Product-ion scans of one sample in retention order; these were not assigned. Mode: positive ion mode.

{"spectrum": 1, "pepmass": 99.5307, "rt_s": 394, "msms": {"88.0210": 999, "93.4167": 44, "97.0263": 470, "97.1559": 220, "99.5319": 977}}

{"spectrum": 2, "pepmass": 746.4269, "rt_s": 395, "msms": {"89.0601": 260, "133.0854": 999, "147.0827": 284, "221.1404": 312, "265.1588": 256, "342.1954": 284, "353.2715": 289, "475.0468": 246, "644.4859": 241, "646.5065": 317, "649.4428": 582, "717.4534": 265, "725.4037": 260, "744.1009": 241}}

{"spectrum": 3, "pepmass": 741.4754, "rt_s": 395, "msms": {"155.0918": 496, "221.1404": 441, "261.7064": 441, "334.2657": 457, "357.7769": 519, "412.3026": 480, "431.2693": 472, "441.7939": 472, "537.2732": 449, "644.5128": 519, "645.4911": 999, "649.4477": 775, "711.9741": 488, "721.5646": 496}}

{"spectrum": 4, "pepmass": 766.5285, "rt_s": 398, "msms": {"133.0880": 173, "135.0903": 167, "177.1189": 198, "211.1429": 207, "305.2558": 176, "319.1255": 186, "335.2587": 195, "358.8456": 204, "358.9623": 192, "730.2144": 207, "749.5098": 247, "763.5165": 368, "764.5125": 309, "766.5306": 999}}

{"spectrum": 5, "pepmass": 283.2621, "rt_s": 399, "msms": {"97.1031": 739, "111.0829": 695, "121.0968": 854, "129.0901": 927, "175.1084": 825, "181.1548": 883, "199.1684": 825, "205.1946": 825, "216.0354": 854, "223.0335": 941, "263.8915": 883, "265.1525": 739, "265.2528": 999, "283.2596": 956}}

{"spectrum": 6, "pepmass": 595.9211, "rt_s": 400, "msms": {"89.0649": 971, "120.0796": 629, "127.1493": 777, "132.9732": 601, "133.0854": 990, "144.0728": 601, "155.1069": 666, "163.0772": 666, "252.0879": 629, "253.0800": 638, "495.3907": 620, "586.9169": 999, "587.4001": 657, "589.8936": 629}}

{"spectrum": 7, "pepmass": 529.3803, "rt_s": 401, "msms": {"89.0590": 626, "133.0865": 999, "169.1880": 297, "177.1148": 713, "221.1376": 303, "257.2450": 303, "265.1633": 286, "298.1697": 251, "512.3602": 471, "520.8655": 612, "521.3698": 589, "521.8699": 297, "523.3496": 309, "529.3727": 453}}

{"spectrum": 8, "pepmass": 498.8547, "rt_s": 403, "msms": {"89.0595": 962, "124.0791": 512, "133.0856": 833, "155.0968": 469, "177.1122": 999, "177.1371": 567, "186.1167": 456, "210.1274": 444, "221.1356": 444, "265.1588": 426, "323.2261": 542, "406.7615": 450, "474.2285": 487, "497.3068": 518}}

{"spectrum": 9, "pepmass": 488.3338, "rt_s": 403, "msms": {"89.0607": 359, "133.0842": 999, "177.1099": 285, "221.1342": 244, "232.1257": 226, "289.1604": 293, "384.2330": 195, "392.7470": 343, "395.2293": 230, "476.8505": 242, "477.3424": 287, "479.3212": 203, "479.8158": 222, "485.8483": 213}}

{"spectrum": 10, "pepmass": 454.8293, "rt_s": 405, "msms": {"85.1026": 413, "89.0596": 857, "90.0646": 469, "133.0880": 999, "135.0742": 444, "135.1181": 438, "175.0961": 635, "177.1113": 974, "221.1410": 801, "287.1794": 672, "301.2729": 475, "362.2227": 672, "421.2564": 574, "451.2020": 462}}

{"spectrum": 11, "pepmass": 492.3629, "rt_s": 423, "msms": {"133.0854": 999, "177.1145": 689, "211.1141": 500, "252.1603": 528, "294.7034": 577, "321.2527": 506, "345.2397": 471, "367.2467": 514, "392.7564": 964, "393.2333": 464, "394.2477": 591, "395.2154": 725, "439.3448": 520, "483.8484": 879}}

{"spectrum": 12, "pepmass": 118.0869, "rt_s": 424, "msms": {"100.2049": 93, "118.0863": 999}}

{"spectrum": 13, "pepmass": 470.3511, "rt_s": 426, "msms": {"140.0636": 513, "177.1476": 592, "188.1535": 592, "221.1403": 654, "315.2840": 504, "370.7367": 628, "371.2373": 504, "373.7244": 548, "391.3380": 752, "393.3481": 530, "400.3336": 486, "452.3903": 548, "453.1347": 583, "462.3351": 999}}

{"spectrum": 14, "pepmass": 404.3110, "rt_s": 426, "msms": {"89.0585": 999, "117.0899": 530, "134.0894": 530, "177.1158": 521, "183.2126": 521, "199.1261": 764, "227.2000": 521, "255.0854": 487, "292.1289": 495, "296.1841": 678, "307.1733": 504, "372.2310": 513, "376.9595": 521, "396.3066": 513}}

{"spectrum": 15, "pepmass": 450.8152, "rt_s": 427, "msms": {"133.0853": 345, "177.1089": 161, "210.1042": 166, "221.1388": 366, "243.1446": 163, "337.7602": 161, "340.2085": 171, "349.7233": 195, "351.1968": 171, "369.2956": 999, "370.2988": 456, "439.8280": 464, "440.3159": 248, "449.2545": 306}}

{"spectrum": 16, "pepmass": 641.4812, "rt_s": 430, "msms": {"89.0611": 677, "133.0838": 666, "171.1197": 612, "177.1074": 644, "183.1051": 655, "183.2100": 999, "213.1495": 569, "255.2374": 709, "271.2696": 719, "341.2474": 687, "435.3330": 612, "476.8164": 666, "483.5815": 806, "641.4717": 817}}

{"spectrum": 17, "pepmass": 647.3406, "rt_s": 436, "msms": {"83.0864": 58, "147.1045": 55, "177.1027": 68, "203.0898": 70, "203.1777": 62, "317.2037": 55, "452.3312": 53, "457.3467": 58, "527.3972": 153, "528.3849": 62, "565.2427": 54, "567.4618": 54, "568.3948": 64, "647.3396": 999}}

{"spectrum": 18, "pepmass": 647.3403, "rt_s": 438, "msms": {"121.1033": 106, "128.9488": 97, "178.0484": 96, "275.0117": 106, "313.1699": 99, "349.2776": 97, "465.2369": 97, "527.3847": 119, "528.4034": 152, "567.4586": 92, "629.7294": 94, "644.4005": 89, "644.9506": 102, "647.3402": 999}}

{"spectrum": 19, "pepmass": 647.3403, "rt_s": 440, "msms": {"99.0798": 436, "140.0638": 422, "187.1162": 429, "222.1409": 335, "226.9536": 442, "233.1658": 429, "305.0442": 342, "393.2105": 429, "511.3301": 335, "528.2712": 409, "568.4684": 402, "609.9287": 362, "626.5411": 402, "647.3385": 999}}

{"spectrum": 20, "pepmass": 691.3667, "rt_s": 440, "msms": {"216.9305": 173, "225.0987": 150, "254.1436": 224, "415.1009": 150, "441.2179": 156, "464.2728": 167, "487.3398": 181, "488.8946": 190, "497.3659": 153, "571.4163": 238, "589.4381": 215, "629.4853": 156, "687.5129": 164, "691.3651": 999}}

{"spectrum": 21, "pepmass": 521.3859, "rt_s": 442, "msms": {"89.0588": 849, "133.0857": 860, "188.0992": 379, "230.1615": 406, "339.2421": 337, "393.2147": 331, "415.2551": 337, "423.7811": 417, "433.2870": 401, "491.3506": 395, "512.8723": 550, "513.3738": 684, "515.3445": 497, "521.3923": 999}}

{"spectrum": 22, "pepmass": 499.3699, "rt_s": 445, "msms": {"80.0541": 870, "85.0293": 475, "141.1669": 451, "161.0803": 556, "177.1075": 475, "182.9948": 451, "220.0037": 516, "253.1588": 459, "254.1371": 524, "287.1726": 540, "377.2067": 475, "441.2240": 596, "490.8549": 516, "491.3640": 999}}

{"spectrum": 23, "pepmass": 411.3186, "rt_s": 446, "msms": {"107.0705": 999, "117.0900": 488, "133.0893": 747, "221.1407": 779, "241.2531": 606, "252.1572": 511, "283.1912": 614, "296.1828": 527, "296.6963": 952, "304.6970": 551, "305.6971": 606, "317.3064": 566, "402.7972": 952, "403.2999": 913}}

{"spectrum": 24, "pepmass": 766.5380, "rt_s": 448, "msms": {"127.1448": 53, "128.9579": 53, "135.0919": 49, "222.8792": 58, "245.2260": 51, "251.1953": 67, "299.1978": 48, "326.1563": 58, "466.3009": 49, "709.9921": 49, "710.4636": 57, "762.5829": 104, "763.5810": 160, "766.5327": 999}}

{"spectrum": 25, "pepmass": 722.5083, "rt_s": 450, "msms": {"89.0480": 116, "161.1157": 96, "201.0356": 96, "227.1254": 119, "293.2107": 96, "301.8584": 119, "301.9724": 98, "318.2563": 112, "470.7934": 136, "476.1658": 132, "718.5564": 114, "719.4202": 105, "719.5521": 116, "722.5103": 999}}

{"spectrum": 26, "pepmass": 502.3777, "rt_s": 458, "msms": {"175.1451": 106, "177.1133": 102, "195.1225": 120, "283.9812": 93, "310.3162": 118, "384.2390": 90, "405.3575": 262, "405.3859": 109, "406.3529": 129, "414.7686": 104, "469.3558": 93, "475.2462": 99, "500.8740": 91, "502.3791": 999}}

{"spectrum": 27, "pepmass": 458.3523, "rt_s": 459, "msms": {"87.0410": 117, "89.0593": 79, "133.0924": 74, "178.1679": 82, "199.1488": 71, "231.0670": 105, "238.8522": 67, "308.7287": 86, "313.2052": 86, "332.2230": 68, "379.1709": 85, "395.3342": 91, "456.3952": 97, "458.3557": 999}}

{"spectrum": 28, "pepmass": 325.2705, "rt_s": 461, "msms": {"107.9632": 220, "115.0726": 51, "139.1103": 154, "181.1041": 179, "185.1581": 22, "261.8869": 146, "264.2341": 190, "285.2787": 176, "325.2693": 999}}

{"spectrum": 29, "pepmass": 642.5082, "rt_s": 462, "msms": {"89.0593": 388, "125.1288": 414, "133.0878": 427, "211.2472": 348, "296.1866": 500, "329.2406": 440, "371.2274": 342, "392.0684": 381, "559.4122": 565, "574.0159": 453, "625.4881": 579, "626.4955": 710, "640.4105": 361, "642.5119": 999}}

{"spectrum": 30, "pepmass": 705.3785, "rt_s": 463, "msms": {"207.2101": 97, "225.0660": 97, "239.0920": 104, "247.2039": 99, "298.8199": 154, "373.1142": 121, "458.3723": 97, "551.8819": 95, "604.4476": 130, "605.4423": 110, "624.7166": 139, "627.4921": 101, "638.7263": 97, "705.3830": 999}}

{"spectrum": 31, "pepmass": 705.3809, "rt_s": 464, "msms": {"169.1079": 131, "194.1203": 143, "283.1280": 138, "405.2936": 169, "447.7184": 143, "465.3232": 122, "479.3380": 141, "494.0468": 127, "538.1545": 166, "585.4326": 237, "605.4666": 150, "606.4468": 131, "625.5140": 152, "705.3825": 999}}

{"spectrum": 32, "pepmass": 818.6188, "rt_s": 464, "msms": {"117.0888": 243, "133.0895": 174, "135.1034": 150, "177.1183": 177, "223.1555": 148, "234.1171": 142, "475.8582": 150, "533.3508": 134, "630.4687": 142, "683.4745": 137, "749.4101": 140, "749.4590": 145, "801.5841": 282, "818.6215": 999}}

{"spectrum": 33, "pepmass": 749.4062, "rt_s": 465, "msms": {"195.0603": 136, "233.1751": 148, "280.9047": 124, "285.1587": 134, "291.2230": 131, "313.9341": 124, "369.3225": 129, "453.2329": 127, "489.1543": 163, "617.3304": 124, "630.5286": 122, "648.4642": 189, "746.5629": 129, "749.4086": 999}}

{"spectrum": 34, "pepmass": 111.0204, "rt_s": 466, "msms": {"100.9606": 313, "106.0119": 999, "111.0231": 895}}

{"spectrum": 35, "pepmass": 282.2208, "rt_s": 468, "msms": {"134.0897": 151, "135.0975": 176, "147.0324": 230, "157.8323": 107, "171.0289": 55, "204.8476": 82, "210.1248": 49, "211.1432": 115, "257.1347": 126, "264.8615": 126, "275.8897": 107, "282.2218": 999}}

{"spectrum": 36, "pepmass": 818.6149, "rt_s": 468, "msms": {"141.1646": 205, "156.1832": 224, "175.0979": 209, "177.0923": 209, "282.0585": 317, "298.2428": 205, "346.9634": 239, "359.7842": 209, "378.8342": 220, "386.4089": 235, "526.7144": 231, "648.4493": 216, "735.5235": 283, "818.6130": 999}}

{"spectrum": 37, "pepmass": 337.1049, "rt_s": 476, "msms": {"114.0936": 821, "140.0732": 660, "163.0772": 999, "218.0445": 628, "277.1753": 854, "296.1625": 580, "335.1316": 838, "335.1898": 596, "335.2980": 967}}

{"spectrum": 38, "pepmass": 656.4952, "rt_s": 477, "msms": {"127.1567": 466, "133.0854": 390, "157.0962": 383, "173.1306": 398, "184.8903": 736, "332.1033": 488, "427.7554": 473, "474.2935": 473, "483.3719": 390, "558.8101": 428, "639.4570": 421, "652.4390": 593, "653.3431": 466, "656.4966": 999}}

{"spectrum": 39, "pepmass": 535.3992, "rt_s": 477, "msms": {"87.0428": 637, "89.0596": 560, "102.0661": 542, "124.0791": 568, "177.1168": 947, "189.0682": 542, "252.1635": 620, "267.1567": 586, "332.8174": 594, "363.7898": 723, "399.2012": 534, "406.7414": 560, "526.8810": 999, "527.3911": 534}}

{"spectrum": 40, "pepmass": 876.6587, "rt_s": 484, "msms": {"133.0830": 315, "141.1598": 96, "177.1166": 99, "221.1408": 107, "226.9485": 105, "260.9417": 121, "293.1799": 94, "313.3105": 99, "353.8061": 123, "520.9086": 107, "546.3398": 97, "595.2452": 121, "698.7176": 125, "876.6580": 999}}

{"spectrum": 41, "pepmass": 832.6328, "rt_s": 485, "msms": {"85.0989": 90, "127.1604": 70, "133.0899": 211, "134.0871": 71, "177.1102": 90, "178.1119": 80, "221.1322": 165, "281.1608": 75, "385.2254": 77, "409.2084": 72, "815.6129": 146, "816.6009": 92, "829.4095": 80, "832.6362": 999}}

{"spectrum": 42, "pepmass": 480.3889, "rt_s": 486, "msms": {"117.0900": 386, "133.0831": 470, "153.0906": 470, "169.1102": 462, "177.1099": 386, "183.1016": 428, "246.1389": 596, "295.0959": 428, "355.3295": 470, "363.2878": 378, "399.7850": 453, "426.2804": 604, "436.3704": 369, "480.3865": 999}}

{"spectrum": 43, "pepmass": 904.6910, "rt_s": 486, "msms": {"115.1139": 287, "173.1529": 488, "177.1161": 320, "218.9114": 282, "231.1858": 272, "232.1925": 234, "261.1153": 239, "307.1136": 268, "429.2823": 282, "568.1157": 229, "772.9597": 229, "810.5404": 263, "889.6582": 244, "904.6964": 999}}

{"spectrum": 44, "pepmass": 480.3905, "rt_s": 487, "msms": {"125.0910": 652, "133.0993": 943, "135.0743": 763, "151.0951": 999, "173.0103": 818, "188.9371": 721, "222.0876": 846, "222.9921": 583, "228.8905": 680, "329.2946": 597, "343.2373": 901, "425.3497": 638, "435.3687": 777, "436.3585": 749}}

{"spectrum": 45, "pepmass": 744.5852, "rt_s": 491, "msms": {"115.0725": 335, "117.0922": 556, "127.1493": 308, "131.0728": 351, "175.1190": 340, "177.1124": 324, "184.0749": 340, "195.2157": 297, "203.1637": 394, "209.1259": 308, "262.2022": 351, "311.2899": 324, "364.8053": 313, "744.5763": 999}}

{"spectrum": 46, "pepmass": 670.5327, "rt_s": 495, "msms": {"133.0868": 659, "142.1727": 592, "171.1779": 514, "229.0409": 640, "230.2158": 563, "242.9219": 572, "244.1752": 553, "299.2909": 582, "308.1598": 631, "329.2370": 534, "506.3395": 582, "650.4962": 524, "653.5261": 669, "654.5308": 999}}

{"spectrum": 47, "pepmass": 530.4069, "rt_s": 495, "msms": {"119.0898": 120, "149.1321": 194, "164.9332": 228, "226.9608": 141, "236.2358": 128, "259.1436": 141, "362.8640": 162, "381.7962": 173, "471.0612": 157, "492.0868": 125, "497.3795": 207, "510.4390": 157, "527.3124": 114, "530.4091": 999}}

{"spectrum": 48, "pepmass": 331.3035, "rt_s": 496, "msms": {"101.0405": 328, "118.0731": 335, "128.9535": 335, "131.0956": 542, "132.0876": 293, "133.0833": 407, "149.0553": 371, "177.1611": 321, "184.8850": 350, "184.9120": 271, "251.2680": 385, "295.0894": 321, "295.3080": 400, "331.3061": 999}}

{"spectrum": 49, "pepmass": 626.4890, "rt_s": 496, "msms": {"123.1156": 136, "135.0905": 174, "217.2001": 139, "264.1566": 144, "291.1483": 155, "331.2166": 144, "358.8724": 152, "451.3473": 166, "504.7126": 171, "616.4416": 161, "623.3339": 155, "624.3441": 278, "624.9502": 142, "626.4843": 999}}

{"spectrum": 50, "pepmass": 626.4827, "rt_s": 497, "msms": {"141.1623": 185, "158.0821": 279, "183.0821": 188, "228.1483": 198, "343.8306": 174, "353.1861": 174, "488.2095": 174, "509.3366": 188, "539.6912": 223, "551.8306": 198, "581.4778": 247, "597.7560": 174, "624.3335": 202, "626.4822": 999}}

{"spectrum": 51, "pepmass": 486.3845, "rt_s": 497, "msms": {"95.0882": 142, "101.0925": 139, "115.0768": 139, "149.1369": 155, "161.0931": 160, "177.1188": 179, "251.1609": 150, "274.8010": 195, "407.2810": 155, "436.0057": 158, "440.8049": 155, "471.2510": 192, "484.3737": 145, "486.3846": 999}}

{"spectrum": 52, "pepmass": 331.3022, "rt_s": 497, "msms": {"118.0709": 387, "125.0732": 279, "131.0910": 306, "147.8676": 269, "149.0621": 575, "162.9047": 290, "190.8355": 365, "193.0526": 354, "204.1482": 242, "272.8766": 220, "278.8494": 204, "313.2890": 349, "326.6954": 317, "331.3014": 999}}

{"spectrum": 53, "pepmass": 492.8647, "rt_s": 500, "msms": {"76.0799": 624, "81.0301": 999, "82.0353": 598, "115.1132": 526, "173.1543": 963, "184.8905": 616, "185.1501": 678, "212.1844": 535, "237.1258": 669, "291.2105": 598, "299.7383": 678, "387.2968": 642, "481.8727": 553, "485.3850": 535}}

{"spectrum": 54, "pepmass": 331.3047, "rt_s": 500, "msms": {"107.0707": 999, "131.0865": 467, "147.0782": 369, "149.0597": 565, "162.9063": 442, "165.1656": 442, "176.0437": 385, "261.2247": 287, "262.8691": 287, "283.2418": 352, "292.9183": 393, "302.1903": 557, "308.9246": 352, "331.3055": 622}}

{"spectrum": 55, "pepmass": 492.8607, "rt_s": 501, "msms": {"82.9941": 555, "125.0376": 634, "138.1459": 531, "173.1534": 999, "193.1299": 531, "199.2022": 452, "214.1580": 912, "224.1246": 476, "244.1689": 516, "311.2277": 516, "327.7741": 452, "426.3056": 476, "448.8883": 539, "449.8112": 476}}

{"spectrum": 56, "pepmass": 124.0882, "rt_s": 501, "msms": {"107.0871": 417, "124.0873": 999}}

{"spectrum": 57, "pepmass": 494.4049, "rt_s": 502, "msms": {"177.1426": 397, "184.8920": 519, "205.1008": 429, "206.1384": 403, "255.1747": 365, "267.1504": 493, "277.1987": 384, "288.9172": 365, "442.8356": 448, "449.3831": 999, "450.3824": 397, "484.3387": 378, "485.5557": 487, "494.4057": 557}}

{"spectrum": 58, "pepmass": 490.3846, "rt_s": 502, "msms": {"102.9982": 554, "104.9319": 714, "115.1144": 831, "118.0940": 974, "161.0805": 479, "173.1551": 504, "214.1551": 999, "226.8290": 479, "295.0894": 537, "327.7669": 621, "335.7908": 546, "370.2743": 495, "400.9072": 504, "407.3091": 579}}

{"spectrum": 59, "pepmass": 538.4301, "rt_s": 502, "msms": {"125.1310": 622, "133.0848": 398, "175.0928": 391, "175.1348": 426, "177.1082": 412, "178.1176": 398, "221.1318": 426, "242.8444": 398, "264.2729": 412, "317.3245": 405, "327.1985": 377, "519.0053": 384, "521.4390": 580, "538.4307": 999}}

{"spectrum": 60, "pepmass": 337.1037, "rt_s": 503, "msms": {"105.0643": 314, "140.0732": 281, "152.0987": 258, "190.9042": 180, "194.0898": 101, "267.0984": 236, "294.3216": 286, "302.8125": 196, "337.1027": 999}}

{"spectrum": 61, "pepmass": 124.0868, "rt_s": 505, "msms": {"101.2704": 25, "124.0869": 999}}

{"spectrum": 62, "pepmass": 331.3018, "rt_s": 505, "msms": {"77.0049": 249, "105.0317": 171, "147.0781": 99, "149.0586": 703, "150.0609": 180, "189.1668": 189, "259.1404": 240, "294.8505": 90, "295.0553": 176, "299.1843": 244, "313.2933": 146, "315.1257": 236, "315.2915": 232, "331.3026": 999}}

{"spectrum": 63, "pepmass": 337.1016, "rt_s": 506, "msms": {"105.0684": 283, "121.0641": 373, "190.9014": 301, "313.0224": 205, "327.1051": 265, "335.1172": 289, "335.2919": 229, "337.1067": 999}}

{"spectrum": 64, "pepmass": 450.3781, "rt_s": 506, "msms": {"133.0901": 755, "185.1094": 523, "195.1243": 558, "205.1087": 546, "223.1198": 999, "226.9608": 720, "233.1417": 825, "345.1626": 627, "391.3366": 569, "405.3631": 755, "406.3602": 813, "408.8471": 779, "434.3590": 651, "436.3544": 616}}

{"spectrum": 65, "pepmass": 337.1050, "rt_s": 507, "msms": {"145.0648": 50, "176.9760": 391, "181.1925": 516, "184.8824": 441, "190.9454": 375, "199.1911": 316, "242.8414": 383, "312.8573": 350, "318.2353": 466, "335.1574": 216, "337.1048": 999}}

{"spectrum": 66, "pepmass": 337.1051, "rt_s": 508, "msms": {"160.0554": 42, "320.2494": 347, "335.2959": 156, "337.1044": 999}}

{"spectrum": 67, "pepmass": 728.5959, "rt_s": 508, "msms": {"123.0320": 603, "133.0893": 722, "135.0837": 534, "160.1460": 544, "171.1695": 623, "202.9062": 564, "221.1143": 564, "337.1002": 999, "383.2896": 574, "402.1903": 544, "413.2729": 732, "468.9886": 574, "503.4634": 673, "520.3790": 633}}

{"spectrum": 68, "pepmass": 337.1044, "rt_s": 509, "msms": {"89.0574": 148, "101.0585": 140, "107.0686": 108, "163.1026": 243, "203.0363": 140, "221.1880": 128, "256.2492": 17, "280.2520": 100, "300.8301": 68, "306.2121": 143, "321.3243": 140, "334.8370": 77, "337.1038": 999}}

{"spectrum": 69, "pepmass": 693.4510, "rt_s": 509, "msms": {"75.0463": 273, "157.1337": 294, "175.1306": 290, "181.1201": 249, "199.8480": 249, "227.1225": 261, "377.2380": 249, "383.2581": 281, "484.3649": 245, "599.0397": 253, "655.4031": 281, "687.0129": 359, "688.4779": 261, "693.4559": 999}}

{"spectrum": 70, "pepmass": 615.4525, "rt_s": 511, "msms": {"89.0576": 419, "102.0701": 479, "108.0953": 459, "124.0813": 439, "133.0848": 439, "177.1125": 675, "184.2168": 419, "214.9936": 398, "341.3453": 580, "355.7870": 425, "441.2929": 459, "606.9404": 533, "607.4255": 554, "615.4537": 999}}

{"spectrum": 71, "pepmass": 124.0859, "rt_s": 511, "msms": {"81.6988": 211, "82.0622": 335, "107.4762": 341, "124.0852": 999}}

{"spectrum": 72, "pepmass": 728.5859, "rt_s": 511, "msms": {"111.1235": 555, "113.1359": 512, "117.0922": 521, "229.2183": 615, "231.0095": 444, "243.1293": 452, "279.6963": 512, "295.0892": 478, "349.7720": 470, "359.2413": 461, "469.0050": 470, "492.2099": 487, "640.3145": 529, "728.5811": 999}}

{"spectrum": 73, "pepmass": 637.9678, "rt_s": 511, "msms": {"87.0428": 999, "117.0879": 725, "140.0637": 712, "177.1133": 808, "184.8865": 808, "289.1637": 876, "295.6905": 862, "347.1595": 766, "468.8242": 862, "502.8739": 780, "528.7098": 725, "545.7389": 808, "629.4390": 725, "635.3792": 753}}

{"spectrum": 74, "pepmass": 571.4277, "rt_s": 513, "msms": {"89.0598": 457, "115.0791": 599, "133.0846": 999, "140.0640": 428, "177.1228": 564, "190.1252": 442, "221.1416": 820, "314.2550": 471, "428.2621": 557, "436.7869": 621, "437.2755": 614, "540.5142": 542, "565.8965": 485, "571.4241": 663}}

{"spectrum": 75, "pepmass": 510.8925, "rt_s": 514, "msms": {"115.1112": 999, "117.0901": 955, "146.9433": 633, "158.9633": 553, "171.1149": 571, "177.1084": 526, "177.1507": 722, "203.1583": 500, "261.7135": 660, "291.2198": 490, "306.9025": 490, "381.3307": 616, "444.8715": 544, "493.4200": 518}}

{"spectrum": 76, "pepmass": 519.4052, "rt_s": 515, "msms": {"76.0745": 302, "115.1112": 853, "117.0883": 498, "173.1562": 999, "175.1346": 235, "214.1569": 595, "231.1934": 238, "243.1756": 449, "269.7180": 290, "291.2085": 198, "365.2955": 325, "463.3641": 273, "510.8899": 255, "513.3626": 248}}

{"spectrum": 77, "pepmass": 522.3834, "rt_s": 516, "msms": {"95.0281": 292, "101.0976": 252, "115.1120": 408, "169.0949": 352, "173.1536": 999, "214.1583": 460, "243.1796": 300, "262.1958": 248, "330.2404": 248, "347.2894": 296, "456.3232": 324, "511.9014": 308, "520.1653": 268, "522.3811": 356}}

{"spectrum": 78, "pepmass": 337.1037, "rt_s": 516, "msms": {"99.0423": 205, "139.1431": 257, "179.1272": 160, "184.8850": 128, "190.9042": 142, "264.2050": 128, "292.9590": 219, "295.1577": 69, "301.8067": 166, "319.8543": 101, "321.1355": 160, "335.1354": 87, "337.1022": 999}}

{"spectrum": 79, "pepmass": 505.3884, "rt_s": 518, "msms": {"89.0575": 532, "133.0859": 550, "134.0893": 486, "203.1355": 486, "221.1319": 550, "247.2634": 486, "252.8724": 513, "298.6758": 541, "362.2198": 504, "368.7955": 568, "373.2198": 550, "436.0598": 596, "496.8712": 999, "499.3507": 843}}

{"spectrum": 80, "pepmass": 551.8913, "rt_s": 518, "msms": {"101.0965": 525, "117.9608": 677, "133.0925": 999, "133.9861": 542, "173.1543": 483, "191.1295": 601, "259.9283": 449, "280.8881": 508, "288.0024": 449, "355.7987": 533, "385.7374": 533, "527.9976": 542, "541.9011": 542, "549.3797": 567}}

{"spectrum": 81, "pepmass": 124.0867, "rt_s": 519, "msms": {"116.4415": 42, "124.0873": 999}}

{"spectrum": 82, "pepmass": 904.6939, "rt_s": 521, "msms": {"127.1518": 370, "137.1037": 416, "216.9162": 341, "287.9318": 306, "357.7779": 347, "380.8495": 323, "412.9781": 404, "416.9831": 341, "473.8444": 381, "487.7446": 312, "652.3845": 335, "887.6506": 572, "900.3048": 364, "904.6882": 999}}

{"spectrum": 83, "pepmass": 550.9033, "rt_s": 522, "msms": {"101.0965": 365, "115.1136": 999, "166.9460": 355, "173.1517": 677, "174.1366": 336, "203.1582": 426, "214.1562": 601, "232.1836": 355, "269.7273": 365, "272.1991": 308, "307.2532": 492, "403.3271": 360, "413.2625": 521, "539.9916": 346}}

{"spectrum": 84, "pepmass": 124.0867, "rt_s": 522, "msms": {"81.0193": 162, "124.0865": 999}}

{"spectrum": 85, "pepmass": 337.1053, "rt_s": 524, "msms": {"133.0834": 84, "155.1046": 89, "167.1439": 288, "185.1853": 303, "188.9073": 220, "190.9071": 298, "244.8468": 361, "295.0794": 183, "319.0836": 272, "321.3246": 167, "337.1068": 999}}

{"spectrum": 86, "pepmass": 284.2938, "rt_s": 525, "msms": {"97.0994": 522, "147.1146": 658, "169.0669": 375, "176.9737": 148, "177.8395": 68, "216.9194": 999, "228.1398": 79, "229.9027": 613, "244.8659": 375, "251.9118": 590, "266.2939": 511, "279.9033": 420}}

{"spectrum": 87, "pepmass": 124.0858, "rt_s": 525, "msms": {"123.1013": 158, "123.9732": 347, "124.0374": 194, "124.0862": 999}}

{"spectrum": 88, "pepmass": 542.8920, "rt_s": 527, "msms": {"81.0356": 278, "101.0946": 358, "115.1134": 298, "117.0897": 601, "127.1496": 353, "173.1532": 999, "185.1314": 348, "214.1555": 328, "238.9142": 348, "291.2222": 333, "314.7381": 313, "327.2099": 283, "448.6744": 323, "476.8308": 293}}

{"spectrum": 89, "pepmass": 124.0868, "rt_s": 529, "msms": {"83.0594": 178, "124.0861": 999}}

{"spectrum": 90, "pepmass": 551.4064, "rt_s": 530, "msms": {"115.1141": 476, "117.0894": 690, "185.1339": 595, "233.1722": 460, "243.1783": 999, "246.9259": 468, "272.1974": 563, "283.1749": 642, "312.8292": 484, "349.2558": 460, "403.8183": 602, "468.6870": 484, "535.4606": 539, "548.9393": 484}}

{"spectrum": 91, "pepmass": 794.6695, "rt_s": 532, "msms": {"113.0578": 547, "216.1526": 504, "232.1594": 634, "257.2495": 495, "283.2631": 912, "284.2618": 556, "285.2729": 573, "310.2748": 495, "329.2011": 573, "427.8382": 617, "458.3301": 521, "463.3529": 530, "757.8746": 539, "794.6691": 999}}

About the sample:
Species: Homo sapiens
Instrument: maXis
Sample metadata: treatment: personal products resumed; material: skin swab, Foot; method: C18 positive ESI, maXis Q-TOF; time: week 9; clinical group: healthy
Data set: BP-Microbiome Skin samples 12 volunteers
